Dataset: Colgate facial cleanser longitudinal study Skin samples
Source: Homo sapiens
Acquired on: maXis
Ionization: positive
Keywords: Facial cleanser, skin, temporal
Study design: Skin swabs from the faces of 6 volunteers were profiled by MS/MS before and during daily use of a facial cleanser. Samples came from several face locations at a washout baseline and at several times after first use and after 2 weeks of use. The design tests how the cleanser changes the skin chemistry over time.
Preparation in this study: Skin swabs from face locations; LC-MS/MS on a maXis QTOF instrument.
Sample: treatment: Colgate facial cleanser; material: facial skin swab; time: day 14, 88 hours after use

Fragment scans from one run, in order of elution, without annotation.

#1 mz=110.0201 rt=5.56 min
peak_list <- data.frame(mz = c(87.006, 90.947, 95.015, 97.009, 98.014, 98.951),
  intensity = c(999, 532, 510, 510, 402, 323))

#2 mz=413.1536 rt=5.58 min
peak_list <- data.frame(mz = c(385.133, 367.124, 390.138, 408.145, 347.097, 291.036, 411.239, 391.135, 331.095, 349.107, 386.140, 368.139, 138.024, 301.048, 241.064, 387.131, 367.354, 81.075),
  intensity = c(999, 755, 659, 442, 191, 142, 142, 117, 114, 114, 106, 101, 82, 81, 80, 74, 69, 68))

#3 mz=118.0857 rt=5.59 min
peak_list <- data.frame(mz = c(118.087, 98.952),
  intensity = c(999, 64))

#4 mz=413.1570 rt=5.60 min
peak_list <- data.frame(mz = c(385.130, 390.137, 367.123, 408.148, 386.133, 409.151, 369.119, 391.137, 332.105, 349.110, 331.098, 347.091, 372.125, 387.134, 291.041, 177.037, 225.011, 372.018),
  intensity = c(999, 700, 547, 342, 184, 160, 116, 114, 105, 101, 98, 98, 93, 86, 76, 65, 63, 61))

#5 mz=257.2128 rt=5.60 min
peak_list <- data.frame(mz = c(239.197, 221.189, 240.211, 83.073, 235.945, 163.073, 121.102, 177.169, 211.211, 129.098, 95.086, 179.170, 155.105, 222.201, 149.021),
  intensity = c(999, 913, 802, 661, 653, 605, 527, 511, 448, 441, 409, 401, 385, 385, 291))

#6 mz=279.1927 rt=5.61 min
peak_list <- data.frame(mz = c(279.191, 193.151, 177.162, 109.102, 273.139, 273.967, 106.038, 175.146, 149.020, 171.105, 261.222, 277.076, 277.218, 277.185, 249.225),
  intensity = c(999, 80, 66, 65, 61, 60, 59, 59, 58, 49, 49, 47, 44, 37, 32))

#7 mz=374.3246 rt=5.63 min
peak_list <- data.frame(mz = c(255.229, 374.320, 256.237, 147.061, 372.238, 157.087, 297.254, 192.982, 308.216, 332.135, 237.216, 219.134, 149.058, 297.101, 351.151, 257.203, 155.137, 148.941),
  intensity = c(999, 957, 162, 64, 51, 48, 42, 40, 40, 40, 38, 37, 36, 36, 34, 33, 32, 31))

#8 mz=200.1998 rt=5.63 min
peak_list <- data.frame(mz = c(177.978, 115.982, 132.966, 182.968, 159.971, 88.079, 131.974, 133.991, 159.931, 158.989, 193.985, 115.925, 179.995, 176.934),
  intensity = c(999, 471, 440, 396, 390, 377, 345, 283, 276, 270, 258, 251, 195, 170))

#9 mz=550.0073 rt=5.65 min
peak_list <- data.frame(mz = c(547.343, 548.352, 115.960, 133.973, 526.981, 433.937, 321.932, 229.925, 236.956, 545.976, 238.960, 239.091, 279.187, 270.001, 453.937, 367.155, 527.490, 330.124),
  intensity = c(999, 593, 159, 155, 132, 105, 97, 83, 63, 60, 58, 57, 55, 54, 52, 50, 50, 49))

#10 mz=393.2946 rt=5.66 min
peak_list <- data.frame(mz = c(393.296, 199.167, 77.015, 187.033, 391.233, 143.108, 279.052, 247.077, 369.166, 251.082, 320.156, 327.885, 309.182, 312.174, 321.161, 336.345, 312.266, 326.149),
  intensity = c(999, 538, 125, 124, 120, 117, 114, 113, 109, 106, 105, 103, 100, 100, 100, 97, 90, 89))

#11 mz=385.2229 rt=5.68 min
peak_list <- data.frame(mz = c(305.268, 151.096, 306.276, 90.065, 282.277, 307.269, 133.083, 215.982, 267.229, 199.165, 290.064, 179.027, 229.059, 225.860, 325.151, 89.060, 201.143, 361.020),
  intensity = c(999, 251, 233, 43, 43, 43, 42, 37, 37, 35, 33, 31, 30, 30, 30, 29, 28, 28))

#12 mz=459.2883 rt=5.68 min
peak_list <- data.frame(mz = c(199.168, 457.277, 236.960, 323.260, 454.137, 106.039, 382.933, 244.973, 187.107, 282.841, 285.119, 416.153, 376.175, 349.143, 109.102, 227.994, 202.027, 242.174),
  intensity = c(999, 536, 520, 426, 410, 389, 379, 357, 352, 342, 326, 315, 289, 284, 279, 273, 263, 258))

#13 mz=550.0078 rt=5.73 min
peak_list <- data.frame(mz = c(526.989, 151.983, 115.957, 113.965, 291.189, 547.342, 211.096, 297.215, 303.099, 548.353, 547.381, 247.930, 109.061, 527.490, 509.478, 166.935, 459.184, 473.032),
  intensity = c(999, 650, 469, 443, 432, 363, 334, 334, 316, 298, 276, 258, 254, 254, 251, 247, 240, 240))

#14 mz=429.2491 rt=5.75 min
peak_list <- data.frame(mz = c(349.295, 350.295, 195.121, 385.154, 367.144, 261.246, 241.145, 173.131, 386.175, 349.132, 205.183, 189.048, 272.221, 345.193, 288.189, 221.916, 404.954, 178.116),
  intensity = c(999, 248, 240, 126, 77, 57, 54, 45, 45, 44, 42, 41, 38, 38, 37, 36, 36, 33))

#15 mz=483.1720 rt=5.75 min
peak_list <- data.frame(mz = c(403.214, 483.168, 404.214, 401.220, 334.172, 181.003, 199.171, 361.184, 238.218, 289.149, 231.059, 287.197, 193.117, 238.150, 402.197, 418.165, 226.103, 113.055),
  intensity = c(999, 416, 395, 298, 151, 109, 100, 100, 94, 94, 93, 90, 85, 77, 72, 72, 71, 68))

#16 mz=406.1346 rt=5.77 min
peak_list <- data.frame(mz = c(303.161, 401.130, 300.162, 383.112, 355.171, 175.025, 367.160, 301.155, 344.177, 267.115, 194.014, 344.164, 326.174, 255.003, 202.958, 223.064, 370.266, 304.167),
  intensity = c(999, 434, 409, 340, 335, 332, 287, 275, 213, 201, 193, 182, 167, 162, 153, 153, 153, 150))

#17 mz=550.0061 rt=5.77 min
peak_list <- data.frame(mz = c(115.960, 133.969, 294.210, 526.994, 322.845, 508.965, 527.482, 123.951, 319.174, 207.967, 482.055, 292.964, 309.226, 291.084, 227.195, 280.189, 247.942, 412.170),
  intensity = c(999, 814, 600, 519, 375, 367, 330, 326, 326, 314, 302, 286, 286, 278, 270, 262, 254, 254))

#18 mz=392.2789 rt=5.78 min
peak_list <- data.frame(mz = c(392.284, 374.265, 328.182, 347.187, 171.039, 190.157, 244.092, 373.076, 212.828, 243.230, 330.305, 348.857, 241.052, 277.101, 368.197, 375.279, 250.056, 291.185),
  intensity = c(999, 166, 135, 135, 125, 118, 117, 117, 86, 81, 79, 79, 76, 76, 76, 76, 69, 68))

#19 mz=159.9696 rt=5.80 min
peak_list <- data.frame(mz = c(159.968, 141.961, 97.970, 132.960, 149.989),
  intensity = c(999, 593, 286, 282, 203))

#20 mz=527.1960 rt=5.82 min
peak_list <- data.frame(mz = c(447.244, 527.202, 448.245, 271.099, 403.221, 359.180, 201.041, 257.204, 193.090, 299.123, 249.044, 211.105, 449.259, 445.255, 160.986, 250.183, 258.215, 437.257),
  intensity = c(999, 985, 236, 204, 197, 192, 145, 128, 121, 116, 113, 111, 111, 108, 96, 94, 94, 94))

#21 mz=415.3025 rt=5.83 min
peak_list <- data.frame(mz = c(415.306, 375.142, 192.976, 222.072, 129.093, 148.989, 322.245, 213.041, 253.100, 187.021, 397.165, 413.266, 119.091, 245.186, 335.136, 268.247, 310.315, 316.062),
  intensity = c(999, 594, 383, 290, 252, 252, 223, 211, 211, 195, 191, 188, 182, 182, 179, 172, 172, 172))

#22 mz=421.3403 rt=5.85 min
peak_list <- data.frame(mz = c(149.022, 242.028, 363.332, 321.147, 354.055, 297.306, 253.052, 239.131, 295.099, 320.282, 339.151, 199.013, 265.017, 406.239, 364.112, 275.201, 296.296, 249.157),
  intensity = c(999, 707, 690, 650, 626, 617, 560, 504, 504, 495, 488, 479, 479, 447, 439, 422, 422, 414))

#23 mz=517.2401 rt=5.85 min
peak_list <- data.frame(mz = c(437.346, 283.171, 438.346, 139.074, 428.234, 247.172, 343.272, 433.136, 133.084, 124.991, 514.380, 515.373, 517.236, 367.170, 177.111, 439.351, 335.221, 345.178),
  intensity = c(999, 377, 316, 295, 295, 245, 242, 242, 235, 228, 228, 228, 217, 213, 210, 206, 199, 199))

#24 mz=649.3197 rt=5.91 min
peak_list <- data.frame(mz = c(649.321, 529.370, 530.369, 239.088, 365.129, 391.214, 547.370, 435.252, 175.079, 451.129, 570.423, 482.579, 333.149, 273.247, 469.755, 562.283, 647.403, 133.089),
  intensity = c(999, 98, 34, 18, 15, 15, 14, 13, 13, 12, 12, 11, 11, 10, 10, 10, 10, 10))

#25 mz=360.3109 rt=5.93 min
peak_list <- data.frame(mz = c(360.314, 358.262, 163.075, 250.861, 281.112, 147.063, 207.978, 341.121, 259.840, 323.135, 343.152, 321.194, 313.177, 171.980, 296.147, 319.128, 317.185, 295.139),
  intensity = c(999, 719, 281, 245, 220, 195, 195, 193, 184, 184, 182, 179, 176, 171, 162, 157, 154, 151))

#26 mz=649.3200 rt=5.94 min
peak_list <- data.frame(mz = c(649.321, 297.238, 569.428, 377.192, 347.185, 293.219, 337.103, 353.232, 327.165, 647.400, 335.259, 378.209, 387.117, 287.110, 306.027, 235.060, 170.105, 235.134),
  intensity = c(999, 540, 517, 473, 383, 369, 325, 302, 293, 261, 238, 229, 229, 221, 218, 215, 212, 209))

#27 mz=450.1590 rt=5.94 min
peak_list <- data.frame(mz = c(347.185, 427.137, 409.133, 348.188, 329.175, 235.075, 283.138, 178.994, 301.158, 429.150, 223.136, 278.153, 428.159, 289.909, 286.051, 193.065, 180.997, 349.187),
  intensity = c(999, 516, 285, 267, 165, 154, 99, 91, 70, 69, 63, 59, 59, 54, 52, 50, 50, 48))

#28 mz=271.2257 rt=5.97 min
peak_list <- data.frame(mz = c(97.101, 253.219, 95.087, 163.073, 247.016, 97.065, 217.196, 191.015, 185.989, 225.223, 252.113, 90.092, 179.138, 138.129, 234.193),
  intensity = c(999, 856, 758, 722, 651, 633, 616, 571, 526, 526, 508, 455, 419, 392, 348))

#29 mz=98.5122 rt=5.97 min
peak_list <- data.frame(mz = c(98.512, 98.981, 98.062),
  intensity = c(999, 189, 174))

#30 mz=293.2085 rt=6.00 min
peak_list <- data.frame(mz = c(293.208, 250.970, 208.982, 251.976, 252.970, 271.103, 245.966, 131.085, 249.043, 112.078, 253.981, 224.974, 291.237, 286.996, 233.994, 211.062, 251.069, 289.105),
  intensity = c(999, 158, 112, 88, 72, 66, 54, 51, 49, 48, 44, 43, 42, 38, 37, 36, 33, 33))

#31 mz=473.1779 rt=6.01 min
peak_list <- data.frame(mz = c(427.142, 409.138, 391.127, 432.156, 469.158, 301.146, 319.165, 163.152, 254.962, 278.101, 281.111, 411.119, 320.171, 410.132, 273.180, 287.171, 456.284, 299.132),
  intensity = c(999, 317, 305, 131, 97, 95, 85, 82, 73, 72, 69, 69, 62, 62, 60, 58, 58, 57))

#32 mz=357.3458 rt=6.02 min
peak_list <- data.frame(mz = c(296.294, 357.348, 297.298, 97.102, 136.068, 329.902, 239.231, 275.202, 199.096, 133.094, 311.154, 335.162, 296.237, 298.297, 332.307, 355.142, 159.968, 272.138),
  intensity = c(999, 577, 187, 40, 39, 34, 31, 31, 30, 29, 28, 28, 26, 26, 25, 24, 24, 23))

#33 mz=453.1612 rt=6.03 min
peak_list <- data.frame(mz = c(373.204, 374.205, 453.168, 347.188, 329.176, 430.206, 335.130, 438.212, 375.203, 341.255, 348.188, 357.162, 451.405, 260.135, 283.141, 284.026, 370.204, 235.079),
  intensity = c(999, 308, 282, 171, 93, 85, 61, 58, 56, 55, 53, 51, 51, 48, 48, 48, 48, 45))

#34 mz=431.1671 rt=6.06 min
peak_list <- data.frame(mz = c(403.142, 287.168, 211.930, 408.149, 385.136, 229.940, 305.171, 426.163, 209.937, 288.165, 404.153, 386.140, 285.153, 405.150, 409.151, 401.159, 306.188, 179.046),
  intensity = c(999, 883, 796, 766, 738, 481, 434, 417, 276, 263, 237, 227, 203, 199, 195, 193, 180, 178))

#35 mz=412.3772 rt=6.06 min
peak_list <- data.frame(mz = c(310.310, 255.229, 312.304, 149.021, 173.043, 337.118, 159.976, 410.318, 367.104, 389.888, 390.849, 295.068, 351.259, 334.876, 111.046, 373.067, 385.169, 369.166),
  intensity = c(999, 733, 709, 618, 549, 534, 503, 488, 473, 473, 435, 420, 420, 389, 382, 336, 336, 328))

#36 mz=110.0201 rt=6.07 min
peak_list <- data.frame(mz = c(98.512, 89.505, 99.513),
  intensity = c(999, 193, 129))

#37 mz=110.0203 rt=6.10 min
peak_list <- data.frame(mz = c(98.019, 99.010, 98.990, 89.889),
  intensity = c(999, 719, 348, 123))

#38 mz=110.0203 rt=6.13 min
peak_list <- data.frame(mz = c(99.014, 81.935, 90.944),
  intensity = c(999, 178, 155))

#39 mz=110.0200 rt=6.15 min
peak_list <- data.frame(mz = c(96.011, 87.007, 90.951),
  intensity = c(999, 543, 304))

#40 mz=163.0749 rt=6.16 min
peak_list <- data.frame(mz = c(163.074, 105.033),
  intensity = c(999, 389))

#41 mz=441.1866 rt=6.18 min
peak_list <- data.frame(mz = c(377.143, 395.152, 414.164, 413.171, 105.036, 163.072, 311.058, 400.172, 381.276, 399.164, 185.129, 418.164, 378.148, 165.036, 196.981, 243.023, 418.191, 164.072),
  intensity = c(999, 995, 628, 609, 505, 472, 435, 420, 382, 349, 338, 330, 286, 252, 252, 252, 252, 241))

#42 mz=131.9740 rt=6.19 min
peak_list <- data.frame(mz = c(121.966, 131.976),
  intensity = c(999, 486))

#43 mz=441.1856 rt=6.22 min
peak_list <- data.frame(mz = c(395.153, 377.148, 396.152, 413.170, 313.177, 418.164, 397.158, 185.020, 201.037, 179.054, 378.148, 265.132, 193.033, 182.033, 377.406, 245.099, 266.174, 163.006),
  intensity = c(999, 548, 424, 386, 343, 343, 209, 194, 179, 170, 164, 160, 147, 143, 141, 126, 126, 121))

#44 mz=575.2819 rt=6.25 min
peak_list <- data.frame(mz = c(575.280, 495.392, 307.226, 368.163, 118.088, 292.128, 573.396, 197.153, 156.989, 496.326, 317.206, 319.221, 177.110, 456.344, 406.100, 265.114, 235.009, 573.340),
  intensity = c(999, 191, 73, 72, 70, 70, 66, 64, 64, 61, 60, 58, 53, 53, 51, 50, 50, 50))

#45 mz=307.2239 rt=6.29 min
peak_list <- data.frame(mz = c(307.222, 265.102, 286.070, 291.227, 151.094, 163.144, 283.024, 305.269, 107.085, 164.023, 249.184, 291.202, 305.186, 194.864, 305.228, 284.008, 141.945),
  intensity = c(999, 95, 80, 78, 77, 74, 65, 63, 56, 56, 56, 55, 55, 50, 46, 37, 23))

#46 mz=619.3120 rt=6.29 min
peak_list <- data.frame(mz = c(619.309, 539.412, 319.219, 499.360, 393.973, 477.975, 540.438, 415.988, 539.370, 500.360, 337.101, 359.185, 95.087, 162.856, 247.928, 248.143, 139.075, 322.245),
  intensity = c(999, 260, 249, 222, 90, 80, 79, 75, 69, 69, 67, 63, 62, 58, 56, 55, 54, 53))

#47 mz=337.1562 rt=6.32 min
peak_list <- data.frame(mz = c(314.141, 291.125, 309.133, 315.143, 271.101, 332.148, 255.109, 273.113, 335.138, 316.145, 289.132, 274.123, 295.115, 312.147, 333.151, 151.108, 169.032, 310.141),
  intensity = c(999, 737, 349, 182, 180, 135, 123, 88, 85, 70, 62, 53, 52, 51, 51, 50, 50, 44))

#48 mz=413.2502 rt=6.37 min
peak_list <- data.frame(mz = c(413.252, 411.089, 369.181, 115.075, 161.989, 277.100, 353.269, 199.053, 375.154, 261.221, 177.971, 395.199, 314.148, 101.071, 168.997, 273.063, 393.177, 210.215),
  intensity = c(999, 80, 58, 39, 39, 39, 37, 36, 34, 30, 28, 28, 27, 26, 26, 26, 26, 25))

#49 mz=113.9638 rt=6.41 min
peak_list <- data.frame(mz = c(113.964, 90.946),
  intensity = c(999, 84))

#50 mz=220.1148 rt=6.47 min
peak_list <- data.frame(mz = c(188.000, 164.982, 165.985, 211.208, 149.021, 178.939, 189.007, 116.965, 109.110, 134.969, 150.971, 199.011, 95.087, 127.152, 203.178, 110.107, 175.151, 163.888),
  intensity = c(999, 285, 275, 213, 146, 130, 130, 126, 120, 116, 114, 112, 108, 108, 108, 106, 96, 90))

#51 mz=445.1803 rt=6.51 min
peak_list <- data.frame(mz = c(301.177, 422.162, 229.936, 417.162, 319.191, 113.964, 229.200, 85.104, 342.203, 440.183, 159.035, 400.151, 256.934, 404.152, 355.199, 311.049, 443.325, 299.144),
  intensity = c(999, 782, 471, 433, 311, 292, 257, 252, 241, 238, 227, 211, 203, 195, 192, 181, 181, 173))

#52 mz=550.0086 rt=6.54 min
peak_list <- data.frame(mz = c(299.129, 133.969, 526.974, 507.312, 115.958, 305.129, 369.171, 541.890, 319.930, 197.020, 99.117, 295.142, 309.108, 491.313, 211.142, 247.135, 245.136, 300.130),
  intensity = c(999, 372, 365, 342, 328, 292, 199, 192, 190, 178, 176, 176, 176, 176, 173, 173, 171, 169))

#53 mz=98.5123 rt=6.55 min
peak_list <- data.frame(mz = c(98.511, 79.003, 96.009, 76.471),
  intensity = c(999, 578, 564, 75))

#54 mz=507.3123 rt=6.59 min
peak_list <- data.frame(mz = c(299.130, 507.312, 281.118, 300.130, 505.316, 297.128, 279.103, 193.065, 227.049, 301.130, 298.139, 298.123, 233.097, 295.096, 282.120, 229.054, 179.049, 197.027),
  intensity = c(999, 500, 220, 85, 85, 79, 60, 43, 36, 33, 29, 27, 25, 24, 23, 22, 21, 20))

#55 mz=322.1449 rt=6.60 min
peak_list <- data.frame(mz = c(299.129, 300.132, 322.141, 305.247, 298.118, 233.097, 213.020, 297.115, 229.072, 193.064, 320.229, 147.079, 217.030, 165.036, 99.079, 215.031, 181.040, 95.086),
  intensity = c(999, 266, 119, 83, 49, 45, 44, 40, 40, 39, 38, 34, 32, 30, 29, 28, 26, 26))

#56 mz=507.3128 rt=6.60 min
peak_list <- data.frame(mz = c(507.314, 299.136, 311.125, 297.188, 505.306, 281.112, 220.172, 340.086, 491.346, 113.064, 202.993, 297.148, 193.091, 253.148, 463.195, 148.120, 227.054, 266.152),
  intensity = c(999, 551, 386, 275, 233, 221, 219, 213, 204, 201, 199, 193, 185, 182, 179, 173, 173, 170))

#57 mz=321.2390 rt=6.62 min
peak_list <- data.frame(mz = c(321.236, 299.132, 281.114, 175.147, 261.042, 168.995, 191.045, 269.222, 297.140, 91.061, 193.152, 319.236, 199.074, 261.103, 311.061, 270.013, 161.094, 113.094),
  intensity = c(999, 861, 175, 154, 113, 105, 98, 95, 95, 93, 89, 83, 80, 80, 80, 76, 75, 73))

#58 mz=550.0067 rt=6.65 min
peak_list <- data.frame(mz = c(526.991, 115.961, 299.129, 289.172, 247.931, 547.354, 321.933, 433.947, 341.929, 248.923, 229.921, 411.942, 302.112, 508.974, 191.053, 290.179, 349.164, 441.191),
  intensity = c(999, 906, 810, 694, 605, 482, 451, 413, 351, 332, 320, 320, 312, 312, 297, 293, 285, 285))

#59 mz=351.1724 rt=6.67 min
peak_list <- data.frame(mz = c(305.140, 328.157, 323.150, 287.128, 285.117, 329.156, 306.142, 267.105, 310.144, 269.123, 346.166, 265.080, 327.165, 324.146, 283.095, 286.121, 349.271, 281.105),
  intensity = c(999, 821, 574, 316, 267, 149, 130, 116, 81, 80, 68, 67, 66, 64, 55, 53, 51, 47))

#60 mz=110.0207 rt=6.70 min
peak_list <- data.frame(mz = c(99.013, 89.011, 100.949, 90.947, 99.911),
  intensity = c(999, 226, 213, 200, 74))

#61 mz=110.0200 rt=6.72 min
peak_list <- data.frame(mz = c(99.015, 90.944),
  intensity = c(999, 192))

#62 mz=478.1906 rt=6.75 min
peak_list <- data.frame(mz = c(375.218, 455.175, 437.167, 376.221, 456.176, 357.208, 438.165, 457.174, 377.227, 331.186, 383.186, 373.222, 416.233, 309.139, 453.179, 233.102, 329.205, 332.186),
  intensity = c(999, 649, 341, 313, 172, 165, 119, 113, 91, 82, 76, 67, 65, 59, 57, 55, 53, 52))

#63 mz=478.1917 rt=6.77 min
peak_list <- data.frame(mz = c(375.220, 455.176, 376.223, 456.186, 437.164, 357.205, 331.190, 439.155, 307.134, 191.081, 235.112, 374.227, 179.109, 217.198, 419.185, 218.991, 121.098, 299.263),
  intensity = c(999, 405, 349, 185, 155, 150, 138, 78, 65, 65, 65, 60, 59, 59, 57, 56, 54, 54))

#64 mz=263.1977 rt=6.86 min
peak_list <- data.frame(mz = c(263.200, 184.117, 245.227, 124.084, 247.026, 261.060, 247.199, 239.077, 203.834, 222.976, 261.228, 240.007),
  intensity = c(999, 84, 84, 71, 71, 69, 65, 62, 57, 52, 48, 29))

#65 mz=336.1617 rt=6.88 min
peak_list <- data.frame(mz = c(313.147, 314.155, 293.124, 311.129, 165.038, 295.139, 312.138, 138.997, 291.132, 134.991, 296.147, 312.166, 221.064, 294.247, 155.008, 227.036, 265.095, 181.036),
  intensity = c(999, 161, 105, 63, 50, 45, 44, 36, 34, 28, 27, 27, 27, 27, 26, 25, 25, 24))

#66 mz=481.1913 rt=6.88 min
peak_list <- data.frame(mz = c(401.233, 481.187, 402.232, 241.214, 399.236, 205.013, 375.210, 223.211, 331.197, 479.298, 179.003, 479.383, 265.132, 403.236, 217.182, 419.242, 307.101, 373.237),
  intensity = c(999, 340, 201, 93, 82, 79, 75, 50, 45, 39, 37, 37, 32, 31, 30, 30, 29, 29))

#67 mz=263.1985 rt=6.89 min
peak_list <- data.frame(mz = c(240.944, 221.051, 228.006, 180.986, 217.159, 101.059, 221.963, 153.130, 257.009, 247.015, 135.113, 247.230, 239.021, 253.027, 259.113, 201.016),
  intensity = c(999, 938, 908, 878, 847, 787, 742, 711, 681, 666, 636, 636, 575, 545, 545, 348))

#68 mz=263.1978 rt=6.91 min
peak_list <- data.frame(mz = c(263.201, 209.993, 219.103, 261.207, 242.008, 231.205),
  intensity = c(999, 128, 101, 99, 72, 31))

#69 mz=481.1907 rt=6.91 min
peak_list <- data.frame(mz = c(241.215, 223.205, 401.233, 205.193, 224.209, 242.222, 402.239, 206.198, 481.191, 171.138, 167.146, 185.154, 299.256, 149.129, 445.404, 109.099, 376.230, 479.295),
  intensity = c(999, 706, 299, 294, 182, 162, 105, 90, 85, 73, 58, 54, 51, 48, 48, 47, 47, 46))

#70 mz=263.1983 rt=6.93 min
peak_list <- data.frame(mz = c(263.202, 109.100, 164.162, 241.069, 243.109, 137.092, 167.103, 229.193),
  intensity = c(999, 151, 103, 100, 90, 88, 86, 21))

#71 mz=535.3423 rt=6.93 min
peak_list <- data.frame(mz = c(313.146, 535.345, 457.353, 295.135, 314.150, 532.386, 453.258, 312.147, 311.139, 293.119, 533.234, 458.345, 294.133, 457.253, 533.344, 455.257, 247.111, 325.138),
  intensity = c(999, 707, 183, 170, 136, 114, 95, 89, 70, 56, 55, 54, 54, 50, 50, 47, 44, 44))

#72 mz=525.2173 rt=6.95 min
peak_list <- data.frame(mz = c(445.262, 525.218, 446.264, 401.232, 313.147, 447.266, 249.040, 523.348, 402.234, 145.122, 311.164, 375.210, 444.265, 331.195, 179.000, 443.259, 205.016, 293.112),
  intensity = c(999, 505, 245, 220, 138, 104, 54, 53, 53, 47, 46, 44, 41, 41, 39, 38, 32, 30))

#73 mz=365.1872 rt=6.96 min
peak_list <- data.frame(mz = c(342.175, 319.157, 299.133, 281.121, 337.164, 343.177, 301.146, 283.131, 279.104, 297.109, 324.162, 320.158, 344.170, 285.112, 340.179, 302.147, 360.185, 363.245),
  intensity = c(999, 957, 711, 356, 318, 298, 283, 142, 139, 129, 121, 100, 97, 87, 74, 73, 71, 66))

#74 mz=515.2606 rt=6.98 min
peak_list <- data.frame(mz = c(515.260, 513.351, 173.075, 380.306, 436.379, 512.340, 243.068, 340.184, 397.266, 109.101, 307.213, 459.231, 266.193, 275.203, 457.308, 513.241, 317.944, 365.142),
  intensity = c(999, 157, 25, 22, 22, 21, 20, 19, 19, 18, 17, 16, 16, 16, 16, 15, 15, 15))
